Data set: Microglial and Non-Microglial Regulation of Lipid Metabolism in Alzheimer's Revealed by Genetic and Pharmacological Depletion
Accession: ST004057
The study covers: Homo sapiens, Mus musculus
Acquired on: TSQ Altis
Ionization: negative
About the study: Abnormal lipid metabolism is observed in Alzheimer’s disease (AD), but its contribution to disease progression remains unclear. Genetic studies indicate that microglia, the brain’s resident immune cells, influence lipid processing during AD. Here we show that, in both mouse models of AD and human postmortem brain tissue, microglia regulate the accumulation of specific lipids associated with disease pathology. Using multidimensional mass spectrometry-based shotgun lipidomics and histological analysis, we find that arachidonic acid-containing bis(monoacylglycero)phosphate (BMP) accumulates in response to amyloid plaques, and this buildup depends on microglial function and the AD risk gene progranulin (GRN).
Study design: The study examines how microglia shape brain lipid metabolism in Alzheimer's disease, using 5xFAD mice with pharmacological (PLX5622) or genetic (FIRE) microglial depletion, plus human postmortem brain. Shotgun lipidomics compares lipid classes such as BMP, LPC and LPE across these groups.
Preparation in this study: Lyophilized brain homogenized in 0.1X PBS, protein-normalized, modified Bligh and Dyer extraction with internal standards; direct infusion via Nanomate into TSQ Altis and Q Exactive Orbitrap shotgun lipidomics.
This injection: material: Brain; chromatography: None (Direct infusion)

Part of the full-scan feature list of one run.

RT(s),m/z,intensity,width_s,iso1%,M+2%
34,899.1,3.7e4,10,-,-
34,911.3,3.4e4,13,-,-
34,946.7,3.4e4,11,-,-
34,965.6,3.3e4,9,-,-
34,972.2,2.7e4,7,-,-
35,658.4,8.6e4,27,-,-
35,681.4,8.5e4,21,-,-
35,800.8,7.7e4,6,-,-
35,613.6,7.4e4,5,-,-
35,660.4,7.0e4,30,-,-
35,648.3,5.9e4,10,-,-
35,829.8,5.6e4,6,-,-
35,898.5,5.3e4,11,-,-
35,800.0,5.1e4,12,-,-
35,826.3,4.8e4,8,-,-
35,914.4,4.3e4,17,-,-
35,996.3,4.0e4,9,-,-
35,627.8,3.9e4,7,-,-
35,948.1,3.4e4,4,-,-
35,959.5,3.4e4,17,-,-
36,607.3,5.2e4,6,-,-
36,696.1,5.1e4,23,-,-
36,987.6,4.1e4,9,-,-
36,643.8,3.9e4,5,-,-
36,957.1,3.5e4,12,-,-
36,931.3,2.7e4,15,-,-
37,629.5,6.8e4,8,-,-
37,934.5,5.1e4,26,-,-
37,982.6,4.5e4,6,-,-
38,600.5,1.1e5,32,-,-
38,852.4,7.9e4,39,-,-
38,721.6,7.2e4,11,-,-
38,682.0,5.2e4,6,-,-
38,966.4,4.7e4,8,-,-
38,644.1,4.4e4,5,-,-
38,961.5,4.0e4,7,-,-
38,649.2,3.9e4,11,-,-
38,995.2,2.7e4,6,-,-
38,677.9,1.5e5,3,-,-
38,872.4,8.1e4,10,-,-
38,844.2,7.6e4,9,-,-
38,605.6,7.5e4,10,-,-
38,674.3,6.7e4,39,-,-
38,698.2,5.7e4,10,-,-
38,711.7,5.2e4,10,-,-
38,831.3,4.9e4,10,-,-
38,811.8,4.9e4,6,-,-
38,974.9,4.8e4,4,68,-
38,631.7,4.7e4,6,-,-
38,869.3,4.7e4,15,-,-
38,990.8,3.5e4,16,-,-
38,879.9,2.5e4,6,-,-
39,647.2,6.4e4,14,-,-
39,932.9,5.4e4,10,-,-
39,667.5,5.2e4,6,-,-
39,896.2,4.5e4,16,-,-
39,653.6,4.0e4,10,-,-
39,970.4,3.8e4,6,-,-
39,956.4,3.6e4,23,-,-
39,989.5,3.0e4,5,-,-
40,906.6,6.5e4,38,-,-
40,918.8,5.4e4,8,-,-
40,626.8,5.2e4,12,-,-
40,621.4,4.7e4,15,-,-
40,979.0,4.5e4,22,-,-
40,921.5,4.3e4,22,-,-
40,931.6,3.9e4,14,-,-
40,998.9,2.2e4,3,-,-
41,786.9,8.5e4,2,-,-
41,675.1,7.5e4,14,-,-
41,695.2,7.1e4,16,-,-
41,851.6,6.4e4,17,-,-
41,605.0,6.4e4,38,-,-
41,801.5,6.2e4,25,-,-
41,938.5,5.7e4,22,-,-
41,647.8,5.5e4,11,-,-
41,984.6,4.9e4,23,-,-
41,654.4,4.4e4,11,-,-
41,981.2,4.3e4,4,-,-
41,995.6,3.9e4,5,-,-
42,771.5,8.8e4,33,-,-
42,665.6,7.5e4,10,-,-
42,813.1,5.9e4,14,-,-
42,640.7,5.6e4,10,-,-
42,639.0,5.3e4,6,-,-
42,861.7,5.2e4,7,-,-
42,668.3,4.5e4,13,-,-
42,927.8,4.2e4,6,-,-
42,968.1,3.9e4,14,-,-
42,673.3,7.4e4,9,-,-
42,706.5,5.5e4,12,-,-
42,847.9,5.3e4,6,-,-
42,636.0,4.4e4,10,-,-
42,953.3,4.1e4,8,-,-
42,978.1,4.1e4,9,-,-
43,786.1,7.5e4,10,-,-
43,698.4,7.2e4,15,-,-
43,645.0,6.2e4,14,-,-
43,606.8,5.7e4,31,-,-
43,830.1,5.5e4,9,-,-
43,911.6,4.6e4,14,-,-
43,976.4,4.0e4,17,-,-
43,874.7,4.0e4,9,-,-
43,677.4,3.6e4,8,-,-
43,974.7,2.9e4,6,-,-
44,619.6,6.3e4,6,-,-
44,968.9,6.3e4,3,-,-
44,858.9,6.2e4,15,-,-
44,940.3,4.5e4,20,-,-
44,892.0,4.4e4,7,-,-
44,899.2,3.9e4,6,-,-
45,646.8,6.6e4,36,-,-
45,924.5,6.4e4,29,-,-
45,998.6,5.2e4,3,-,-
45,984.3,5.1e4,5,-,-
45,913.2,4.9e4,10,-,-
45,909.3,4.7e4,14,-,-
45,971.5,4.0e4,17,-,-
45,973.1,3.7e4,15,-,-
45,980.7,3.1e4,15,-,-
46,629.2,6.9e4,3,-,-
46,924.8,6.1e4,8,-,-
46,910.6,5.3e4,11,-,-
46,690.9,5.0e4,9,-,-
46,696.6,4.6e4,8,-,-
46,636.2,4.2e4,6,-,-
46,988.7,3.8e4,13,-,-
47,737.2,7.2e4,14,-,-
47,931.3,4.6e4,4,-,-
47,657.0,7.6e4,26,-,-
47,677.8,6.8e4,5,-,-
47,630.7,6.7e4,24,-,-
47,630.0,5.7e4,14,-,-
47,894.6,5.3e4,4,-,-
47,650.8,5.1e4,19,-,-
47,973.4,4.9e4,6,-,-
47,611.4,4.4e4,6,-,-
47,953.7,3.5e4,11,-,-
48,655.0,7.0e4,6,-,-
48,878.3,6.8e4,7,-,-
48,859.6,5.9e4,35,-,-
48,992.8,5.4e4,7,-,-
48,965.2,4.8e4,10,74,-
48,987.4,4.3e4,6,-,-
48,963.5,4.1e4,16,-,-
48,929.4,3.3e4,5,-,-
48,957.5,3.1e4,3,-,-
49,601.8,7.9e4,6,-,-
49,646.2,7.4e4,18,-,-
49,612.9,7.2e4,30,-,-
49,829.4,6.0e4,14,-,-
49,643.2,6.0e4,34,-,-
49,933.4,4.1e4,6,-,-
49,985.1,2.8e4,9,-,-
49,999.0,2.2e4,6,-,-
50,614.4,5.9e4,8,-,-
50,666.0,5.7e4,7,-,-
50,927.0,5.0e4,5,-,-
50,903.6,3.3e4,4,-,-
51,682.6,7.8e4,9,-,-
51,606.7,7.3e4,8,-,-
51,714.5,6.2e4,18,-,-
51,668.8,5.8e4,6,-,-
51,914.0,3.8e4,15,-,-
51,975.2,3.4e4,10,-,-
51,693.0,7.3e4,15,-,-
51,712.5,7.0e4,9,-,-
51,605.4,6.4e4,9,-,-
51,918.2,4.7e4,5,-,-
51,917.5,4.6e4,5,-,-
51,644.2,4.5e4,7,-,-
51,800.8,4.5e4,5,-,-
51,956.5,4.0e4,12,-,-
51,897.5,3.8e4,24,-,-
51,988.9,3.0e4,6,-,-
52,783.8,1.0e5,10,-,-
52,634.7,5.9e4,39,-,-
53,614.9,6.8e4,17,-,-
53,607.9,6.1e4,25,-,-
53,978.5,5.9e4,14,56,-
53,964.5,5.4e4,2,-,-
53,904.1,4.5e4,6,-,-
53,991.3,3.4e4,13,-,-
53,962.9,3.1e4,12,-,-
54,813.5,8.7e4,20,-,-
54,809.9,8.0e4,4,-,-
54,853.0,6.9e4,9,-,-
54,609.4,5.9e4,14,-,-
54,946.4,4.5e4,7,-,-
55,664.6,5.8e4,14,-,-
55,703.9,4.6e4,6,-,-
55,895.7,4.8e4,10,-,-
56,855.4,5.9e4,33,-,-
57,681.3,6.4e4,15,-,-
57,997.1,3.9e4,9,-,-
